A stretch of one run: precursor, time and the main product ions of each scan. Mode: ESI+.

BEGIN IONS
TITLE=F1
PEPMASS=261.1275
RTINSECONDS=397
261.1296 100
259.1520 9
131.0002 8
201.0080 7
165.1396 7
192.0876 5
227.1128 5
END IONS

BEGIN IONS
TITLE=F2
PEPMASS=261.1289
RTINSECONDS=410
261.1291 100
132.0506 16
222.0428 10
199.9980 5
END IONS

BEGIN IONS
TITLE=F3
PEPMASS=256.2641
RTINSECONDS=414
256.2654 100
239.1501 12
112.0861 10
125.0963 10
181.1436 9
88.0802 8
167.1321 7
123.0454 7
219.2119 7
234.0998 7
END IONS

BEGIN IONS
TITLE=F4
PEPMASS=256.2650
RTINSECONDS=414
256.2620 100
219.1349 10
219.1672 8
211.1214 8
123.0760 6
198.9920 6
237.1517 6
END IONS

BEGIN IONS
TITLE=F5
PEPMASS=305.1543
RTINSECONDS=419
305.1538 100
262.1605 8
150.9860 7
190.9784 7
283.0632 7
201.0767 6
191.0863 6
229.0764 5
249.1737 5
END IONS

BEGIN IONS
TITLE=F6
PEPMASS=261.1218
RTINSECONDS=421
80.9477 100
255.9764 79
214.8018 75
169.0108 64
184.1229 61
217.1559 61
END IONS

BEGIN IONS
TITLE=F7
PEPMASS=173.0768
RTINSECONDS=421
173.0785 100
149.9411 14
131.9297 11
149.0110 7
110.0995 6
169.0133 6
129.0687 5
END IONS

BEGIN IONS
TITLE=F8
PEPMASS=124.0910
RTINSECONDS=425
124.0873 100
107.0572 6
END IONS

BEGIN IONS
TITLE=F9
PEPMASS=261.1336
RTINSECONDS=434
261.1310 100
224.0794 6
115.0774 5
203.0229 5
218.8415 4
257.1294 4
END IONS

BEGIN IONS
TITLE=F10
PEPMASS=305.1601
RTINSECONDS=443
305.1575 100
137.0246 12
261.1025 5
139.1055 5
238.9984 4
END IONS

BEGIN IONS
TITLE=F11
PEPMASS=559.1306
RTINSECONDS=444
559.1282 100
539.2891 15
156.0749 12
373.1021 10
137.1065 9
503.2107 9
261.8812 8
355.0945 8
382.9218 8
299.0596 7
END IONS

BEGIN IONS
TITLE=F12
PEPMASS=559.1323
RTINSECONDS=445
559.1320 100
223.0594 9
373.1002 9
376.1042 6
557.4373 6
82.9450 6
239.0867 6
299.0882 6
153.0601 6
542.7983 6
END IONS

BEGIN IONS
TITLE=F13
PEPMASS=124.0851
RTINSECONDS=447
124.0856 100
79.0546 7
107.0614 6
90.9481 4
END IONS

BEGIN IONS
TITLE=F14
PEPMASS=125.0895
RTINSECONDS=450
125.0875 100
84.9591 41
102.9668 32
77.0339 23
END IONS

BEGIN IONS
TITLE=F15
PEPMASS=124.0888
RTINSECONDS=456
124.0873 100
83.0603 11
84.0564 6
END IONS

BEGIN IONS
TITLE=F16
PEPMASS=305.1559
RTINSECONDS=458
305.1546 100
194.0584 10
289.2530 8
106.9806 6
238.1205 6
END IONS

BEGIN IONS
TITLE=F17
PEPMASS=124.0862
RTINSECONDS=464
124.0871 100
123.0912 24
124.0326 3
END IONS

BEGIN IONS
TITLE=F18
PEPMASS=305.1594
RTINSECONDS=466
305.1589 100
303.1493 14
261.9252 9
157.1068 8
167.9940 7
239.1274 7
END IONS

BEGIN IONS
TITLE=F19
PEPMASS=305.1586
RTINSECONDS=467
169.1103 100
265.1474 93
242.1650 90
243.1263 69
123.0440 62
140.9831 59
115.0723 55
263.0576 55
END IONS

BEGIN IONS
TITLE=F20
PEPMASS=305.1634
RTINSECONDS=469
165.1197 100
212.0910 82
151.9425 79
265.1246 73
99.0835 67
125.0607 61
171.1662 58
303.3031 55
END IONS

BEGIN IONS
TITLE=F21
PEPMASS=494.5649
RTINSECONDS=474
494.5671 100
108.0853 12
475.3265 10
435.3367 10
492.5226 10
164.9271 8
492.1899 8
110.1058 7
177.0670 7
403.8028 6
END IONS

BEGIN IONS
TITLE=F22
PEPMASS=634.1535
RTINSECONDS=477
634.1528 100
631.3448 13
357.0797 13
225.0451 12
224.0669 10
211.8591 10
466.8624 9
358.0724 9
371.1019 9
431.8093 8
END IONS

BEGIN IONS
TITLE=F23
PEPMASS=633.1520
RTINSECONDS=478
633.1494 100
373.1080 14
631.3643 13
286.0133 6
371.1030 6
385.2960 6
91.0603 5
225.0123 5
282.2800 5
298.0759 5
END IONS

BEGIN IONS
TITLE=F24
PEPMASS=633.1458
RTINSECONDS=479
633.1503 100
373.0968 22
631.3377 21
631.3780 16
123.0409 15
357.0641 13
195.1017 11
221.1517 10
550.7673 9
223.0641 8
END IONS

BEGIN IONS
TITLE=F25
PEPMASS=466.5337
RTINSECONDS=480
466.5359 100
303.0231 9
133.9967 8
338.3083 8
448.0372 8
123.0436 7
366.9519 7
409.1412 7
307.1391 7
END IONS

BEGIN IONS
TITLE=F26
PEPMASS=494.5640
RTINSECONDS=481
494.5713 100
261.1201 8
433.0245 8
458.1069 8
80.9467 7
116.9951 7
492.5488 6
137.0558 6
248.1344 6
413.1247 6
END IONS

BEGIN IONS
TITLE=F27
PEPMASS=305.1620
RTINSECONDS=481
305.1580 100
303.1358 9
206.1335 6
183.1023 5
157.0743 4
285.0210 4
185.9779 4
END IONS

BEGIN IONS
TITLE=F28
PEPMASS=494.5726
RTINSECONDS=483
494.5686 100
293.1360 13
266.0571 9
492.5803 9
243.2852 9
461.2431 8
209.0820 8
437.2442 8
208.1041 8
450.3176 8
END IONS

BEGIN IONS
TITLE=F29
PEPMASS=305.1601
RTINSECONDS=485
305.1566 100
270.9090 6
140.9068 6
121.1004 5
231.0755 5
243.1758 5
221.0269 4
262.1284 4
281.8528 4
288.0878 4
END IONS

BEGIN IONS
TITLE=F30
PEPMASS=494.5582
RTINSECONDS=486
474.9780 100
430.2993 97
476.9828 93
284.7828 83
350.7986 77
489.8407 77
275.0496 73
189.0915 67
420.3481 67
435.3689 67
END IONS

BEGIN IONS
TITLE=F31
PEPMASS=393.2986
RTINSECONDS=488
393.2993 100
391.2214 7
248.9926 5
263.2081 5
124.0810 5
133.0884 4
329.2531 4
155.0082 3
311.8952 3
390.1951 3
END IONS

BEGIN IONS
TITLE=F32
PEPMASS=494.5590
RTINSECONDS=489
98.9822 100
91.0513 85
321.0095 83
296.2070 75
217.0809 65
353.2572 65
450.9921 65
492.5669 62
184.8848 60
365.1906 55
END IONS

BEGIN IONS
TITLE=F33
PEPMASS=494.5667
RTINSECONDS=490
494.5668 100
223.1370 7
98.9831 6
284.1559 6
455.3693 6
337.1602 6
373.2359 6
311.2966 5
181.0953 5
189.0882 5
END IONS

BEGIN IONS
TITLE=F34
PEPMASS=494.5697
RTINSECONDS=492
494.5665 100
492.5458 8
347.1317 7
474.3176 7
289.1389 6
429.9347 6
175.1294 6
194.0908 5
315.7994 5
416.3065 5
END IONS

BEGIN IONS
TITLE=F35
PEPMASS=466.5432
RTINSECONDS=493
466.5388 100
209.0763 11
387.9129 10
268.7975 9
327.2000 8
125.0944 7
388.8544 7
291.1476 7
351.2486 6
464.4328 6
END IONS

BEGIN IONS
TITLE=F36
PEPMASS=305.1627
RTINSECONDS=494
170.1011 100
303.1793 82
275.1894 73
209.9015 67
164.1142 55
174.9932 55
303.1445 55
184.8695 51
184.8924 48
END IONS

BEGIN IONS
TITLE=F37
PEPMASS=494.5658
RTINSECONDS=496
494.5665 100
492.5566 10
213.0788 7
333.3174 7
391.1844 7
491.3743 6
492.1383 6
286.7981 5
400.9225 5
467.8294 5
END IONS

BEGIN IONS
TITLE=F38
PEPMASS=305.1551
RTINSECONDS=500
305.1581 100
303.2054 9
303.1414 7
178.1358 4
162.9029 4
280.8492 4
167.9953 4
181.8145 4
END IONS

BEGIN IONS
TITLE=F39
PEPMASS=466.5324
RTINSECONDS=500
466.5352 100
238.9739 12
270.3264 10
179.0710 9
361.2772 8
323.1867 8
333.0282 8
464.4206 8
98.9842 8
141.1630 7
END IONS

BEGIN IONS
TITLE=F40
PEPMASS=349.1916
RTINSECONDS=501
347.2079 100
251.1276 52
193.1612 40
95.0867 33
233.0730 31
310.3107 29
END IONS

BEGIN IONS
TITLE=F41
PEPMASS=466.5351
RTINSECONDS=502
466.5403 100
239.0849 16
187.0364 10
242.2981 10
203.0085 7
445.7992 7
303.2086 6
411.9323 6
328.1416 6
463.7575 6
END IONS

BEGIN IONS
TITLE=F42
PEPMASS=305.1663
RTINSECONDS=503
303.1364 100
289.1385 83
204.1253 70
193.8843 52
303.1624 52
171.9850 48
150.0469 44
190.9230 44
300.8890 41
149.0379 35
END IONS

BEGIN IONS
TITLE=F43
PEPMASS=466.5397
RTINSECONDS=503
466.5363 100
223.0959 9
174.0829 9
210.1176 9
406.2229 8
193.0925 8
262.1756 7
90.9790 7
267.1608 7
298.0908 7
END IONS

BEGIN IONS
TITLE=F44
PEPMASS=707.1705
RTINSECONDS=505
707.1674 100
373.1041 10
447.1230 9
358.0737 9
704.5032 7
339.1570 7
356.0716 7
371.0950 6
254.8333 6
299.0656 6
END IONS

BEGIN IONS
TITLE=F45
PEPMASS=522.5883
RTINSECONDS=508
522.5947 100
183.1659 12
270.3011 11
262.8927 8
233.1160 8
481.2835 7
253.1026 7
436.4841 7
460.2986 7
123.0461 6
END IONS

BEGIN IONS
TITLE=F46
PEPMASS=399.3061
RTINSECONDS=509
399.3078 100
123.0426 12
371.9688 8
318.1728 8
326.9301 8
299.8680 7
334.7955 7
286.9492 7
151.9855 7
190.9012 6
END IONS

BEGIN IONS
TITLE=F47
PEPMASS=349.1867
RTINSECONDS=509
349.1866 100
151.0960 14
157.1023 10
147.1185 9
189.1159 8
347.0511 7
191.0700 6
347.1828 6
248.1217 5
END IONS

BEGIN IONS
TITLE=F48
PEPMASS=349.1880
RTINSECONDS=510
349.1846 100
347.1967 11
337.9436 8
244.8837 8
288.9753 8
310.0544 7
233.1063 7
251.1396 7
146.9829 6
224.0882 5
END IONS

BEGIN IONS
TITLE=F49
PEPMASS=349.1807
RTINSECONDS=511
349.1855 100
347.1852 13
325.2058 8
123.0827 7
189.1285 6
346.1999 6
99.1125 6
111.1150 6
303.8464 6
177.0891 5
END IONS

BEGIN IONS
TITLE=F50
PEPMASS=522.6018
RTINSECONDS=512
522.5978 100
520.5700 11
519.3384 6
480.8301 5
85.1040 4
180.0114 3
463.0179 3
184.8904 3
258.9169 3
367.1659 3
END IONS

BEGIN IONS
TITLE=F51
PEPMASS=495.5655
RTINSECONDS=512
495.5703 100
161.0672 9
461.2453 8
98.9816 8
445.1337 8
270.3012 7
139.1109 7
251.1300 6
407.2326 6
477.3799 6
END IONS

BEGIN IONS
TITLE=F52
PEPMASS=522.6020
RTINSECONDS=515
522.5947 100
190.9019 9
186.0652 5
353.1692 5
277.1369 4
365.2224 4
191.9061 4
354.2080 4
421.2060 4
520.5723 3
END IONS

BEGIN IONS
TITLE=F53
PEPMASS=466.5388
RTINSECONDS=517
466.5332 100
204.1417 12
181.0822 9
89.0585 9
120.9857 8
143.1264 8
267.9980 8
136.0217 8
195.1487 8
163.1412 7
END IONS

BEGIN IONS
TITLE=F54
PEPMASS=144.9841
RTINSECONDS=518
121.9660 100
144.9816 43
131.9577 12
117.9606 9
102.0685 7
END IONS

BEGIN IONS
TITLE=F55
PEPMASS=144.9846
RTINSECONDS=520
121.9668 100
131.9631 31
123.9656 10
121.9443 7
112.9508 4
133.9738 4
END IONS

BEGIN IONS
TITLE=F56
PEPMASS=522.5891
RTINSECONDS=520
520.3640 100
133.0909 81
369.7949 78
519.3453 78
484.8591 72
323.1872 69
246.1146 67
268.1562 67
321.8113 67
175.1087 61
END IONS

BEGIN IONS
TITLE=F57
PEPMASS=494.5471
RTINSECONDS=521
367.1330 100
123.0411 91
284.8156 79
363.1784 79
492.5063 79
109.0626 76
253.1079 73
285.0759 73
417.3552 73
171.0801 70
END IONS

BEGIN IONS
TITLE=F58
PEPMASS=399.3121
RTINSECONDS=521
399.3095 100
297.9725 14
243.2043 12
397.2871 12
397.3174 11
331.1372 10
315.1857 8
353.0650 7
257.1741 7
378.0114 7
END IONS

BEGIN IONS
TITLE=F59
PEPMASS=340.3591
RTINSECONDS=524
340.3604 100
338.3434 62
321.3225 21
175.1179 12
103.0411 11
241.2728 10
222.1315 10
175.1454 10
86.0588 9
135.0061 9
END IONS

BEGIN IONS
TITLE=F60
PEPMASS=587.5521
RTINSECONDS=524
587.5478 100
558.0147 33
586.0456 32
585.4471 12
585.4827 11
392.0428 10
397.3652 10
445.3157 10
537.9993 10
559.0142 10
END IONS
